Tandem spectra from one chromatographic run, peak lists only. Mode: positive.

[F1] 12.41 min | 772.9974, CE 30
strong (>30%): 184.073
weak (<5%): 185.076

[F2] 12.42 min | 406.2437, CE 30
strong (>30%): 57.070 60.968 69.070 83.085 85.101 97.101 111.117 170.908 321.212

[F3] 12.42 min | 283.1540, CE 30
strong (>30%): 50.144 97.411 108.888 115.562 148.003

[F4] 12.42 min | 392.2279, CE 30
strong (>30%): 149.023 150.027
medium (5-30%): 71.085 112.113

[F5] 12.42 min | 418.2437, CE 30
strong (>30%): 64.913 66.288 66.499 66.909 70.661 76.584 101.476 113.060

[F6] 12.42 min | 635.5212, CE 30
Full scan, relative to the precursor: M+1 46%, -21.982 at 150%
strong (>30%): 85.766 97.215 146.497 163.217 163.917 635.528

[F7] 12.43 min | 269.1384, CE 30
strong (>30%): 79.307 84.915 116.462 141.584 167.910 228.961 267.553

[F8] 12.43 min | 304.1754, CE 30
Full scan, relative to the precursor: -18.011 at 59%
strong (>30%): 63.013 68.800 78.266 93.811 117.023

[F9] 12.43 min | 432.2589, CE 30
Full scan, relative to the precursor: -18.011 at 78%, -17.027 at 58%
strong (>30%): 65.926 103.137 267.717 353.970

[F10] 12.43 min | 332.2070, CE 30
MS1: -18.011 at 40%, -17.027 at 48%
strong (>30%): 88.049 98.014 169.087 293.980

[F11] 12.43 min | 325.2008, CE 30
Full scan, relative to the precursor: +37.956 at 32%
strong (>30%): 50.245 87.164

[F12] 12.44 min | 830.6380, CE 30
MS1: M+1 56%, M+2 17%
strong (>30%): 184.073
medium (5-30%): 772.585

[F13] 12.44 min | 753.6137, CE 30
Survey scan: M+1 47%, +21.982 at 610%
strong (>30%): 184.073
medium (5-30%): 613.518
weak (<5%): 327.290

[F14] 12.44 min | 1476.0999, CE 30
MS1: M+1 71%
strong (>30%): 184.073
medium (5-30%): 772.580
weak (<5%): 174.836 625.701 1106.971 1330.052 1457.624

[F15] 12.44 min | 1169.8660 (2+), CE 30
strong (>30%): 184.073 794.568
medium (5-30%): 490.329 504.347 589.518 611.504 612.505 735.495 736.492 772.589 773.590 795.569
weak (<5%): 185.076 319.862 600.449 894.629 1018.103 1295.419 1545.192

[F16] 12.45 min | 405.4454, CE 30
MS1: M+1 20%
strong (>30%): 72.286 97.102 159.526 339.220

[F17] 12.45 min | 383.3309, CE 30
strong (>30%): 52.639 163.149 383.330
medium (5-30%): 102.094 199.708 296.483

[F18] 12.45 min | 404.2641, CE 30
strong (>30%): 71.265 88.112 105.711 132.472 184.972 217.457 266.364

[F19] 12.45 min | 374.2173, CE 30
strong (>30%): 72.471 83.253 238.471 274.603

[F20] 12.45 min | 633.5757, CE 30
strong (>30%): 71.250 104.919 127.406 619.408

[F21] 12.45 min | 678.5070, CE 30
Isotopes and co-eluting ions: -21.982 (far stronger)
strong (>30%): 537.488
medium (5-30%): 72.491 82.263 95.086 97.578 201.611 384.404

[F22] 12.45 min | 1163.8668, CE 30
strong (>30%): 146.982 184.073
medium (5-30%): 725.621 914.848

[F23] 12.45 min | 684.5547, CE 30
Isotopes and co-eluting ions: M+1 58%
strong (>30%): 107.008 115.410 126.137 165.752 211.729 390.099

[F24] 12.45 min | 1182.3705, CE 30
strong (>30%): 146.982 184.073 611.503
medium (5-30%): 165.039 612.508 794.568

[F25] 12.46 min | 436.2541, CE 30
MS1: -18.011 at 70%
strong (>30%): 82.350 99.044 149.023 184.755

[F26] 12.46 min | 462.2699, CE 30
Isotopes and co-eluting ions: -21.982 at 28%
strong (>30%): 55.029 88.112 180.886 233.126 251.103 253.031 266.897 299.988

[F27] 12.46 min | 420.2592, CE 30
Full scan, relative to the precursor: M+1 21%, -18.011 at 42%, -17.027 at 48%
strong (>30%): 51.575 54.750 61.029 79.745 157.407 210.379 318.620

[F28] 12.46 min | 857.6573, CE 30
strong (>30%): 184.073 675.532
medium (5-30%): 146.982 156.938 407.730 415.268 540.379 655.813

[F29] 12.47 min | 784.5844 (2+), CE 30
strong (>30%): 184.073
weak (<5%): 784.583

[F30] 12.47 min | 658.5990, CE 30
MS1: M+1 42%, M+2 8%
strong (>30%): 80.010 81.070 89.060 121.102 131.085 133.086 162.137 307.841 338.278 339.280 412.116 447.708
medium (5-30%): 145.102 238.760

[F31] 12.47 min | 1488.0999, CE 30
strong (>30%): 184.073
medium (5-30%): 772.588
weak (<5%): 187.782

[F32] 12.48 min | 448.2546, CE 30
strong (>30%): 51.991 88.112 321.258 351.131 372.181

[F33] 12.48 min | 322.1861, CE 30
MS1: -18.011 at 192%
strong (>30%): 53.974 64.383 126.481

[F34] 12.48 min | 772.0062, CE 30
strong (>30%): 184.073

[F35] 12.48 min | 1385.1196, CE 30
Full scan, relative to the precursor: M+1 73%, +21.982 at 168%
strong (>30%): 237.912 334.615 723.765 1168.479

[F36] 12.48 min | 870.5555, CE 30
strong (>30%): 90.892 124.926 184.073 490.329 870.554

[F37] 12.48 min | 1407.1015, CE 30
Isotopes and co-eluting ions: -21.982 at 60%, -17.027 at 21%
strong (>30%): 149.516 184.072 446.646 728.277 1002.303

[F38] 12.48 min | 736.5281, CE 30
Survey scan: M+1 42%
strong (>30%): 81.070 93.070 100.996 107.086 121.101 146.106 184.073 359.258 360.262 361.267 379.281 597.508 725.309

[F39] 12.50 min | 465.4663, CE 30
strong (>30%): 58.067 113.930 264.939

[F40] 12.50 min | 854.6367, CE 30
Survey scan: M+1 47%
strong (>30%): 170.058 627.535
medium (5-30%): 128.035 142.824 160.836 199.945 349.705 588.376

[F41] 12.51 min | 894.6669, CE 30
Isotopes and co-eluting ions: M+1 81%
strong (>30%): 184.073
medium (5-30%): 97.076 160.861 192.926 356.202 529.746

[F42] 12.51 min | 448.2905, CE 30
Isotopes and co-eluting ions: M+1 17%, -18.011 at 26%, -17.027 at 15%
strong (>30%): 54.643 55.196 95.706 135.591 144.966 175.568

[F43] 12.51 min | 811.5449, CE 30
strong (>30%): 184.073
medium (5-30%): 185.077
weak (<5%): 86.096

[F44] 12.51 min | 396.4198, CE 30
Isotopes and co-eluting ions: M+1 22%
strong (>30%): 396.420
medium (5-30%): 51.792 66.232 84.950 119.065

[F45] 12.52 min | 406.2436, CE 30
strong (>30%): 52.062 55.801 83.103 199.575 212.342 241.624 253.483 262.877

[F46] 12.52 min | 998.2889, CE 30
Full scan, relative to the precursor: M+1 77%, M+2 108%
strong (>30%): 341.018 355.070 359.029
medium (5-30%): 142.147 281.051 285.008 299.061 361.174 429.090

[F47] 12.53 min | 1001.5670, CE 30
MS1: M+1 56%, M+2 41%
strong (>30%): 119.085
medium (5-30%): 356.071 427.252 739.346 864.815

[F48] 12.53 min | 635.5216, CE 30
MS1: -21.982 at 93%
strong (>30%): 70.875 114.467 133.542 187.573 298.629 435.864 635.529

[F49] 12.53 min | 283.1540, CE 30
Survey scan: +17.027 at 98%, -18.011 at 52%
strong (>30%): 176.793 200.033 203.841 237.150

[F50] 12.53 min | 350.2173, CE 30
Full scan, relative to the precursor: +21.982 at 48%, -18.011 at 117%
strong (>30%): 65.268 71.990 90.102 98.734 161.683 224.145

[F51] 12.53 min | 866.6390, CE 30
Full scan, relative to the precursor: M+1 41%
strong (>30%): 639.532
medium (5-30%): 117.435 856.894

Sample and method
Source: Caenorhabditis elegans
Acquired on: Thermo Orbitrap ID-X Tribrid
Sample: time: day 1 adult; material: whole worms (day 1 adults); genotype: wild type; method: positive mode lipidomics, C18; medium: NGM plates with OP50, 51 mM NaCl; chromatography: Reversed phase; Thermo Accucore Vanquish C18+ UHPLC (100 x 2.1mm, 1.5um)
Title: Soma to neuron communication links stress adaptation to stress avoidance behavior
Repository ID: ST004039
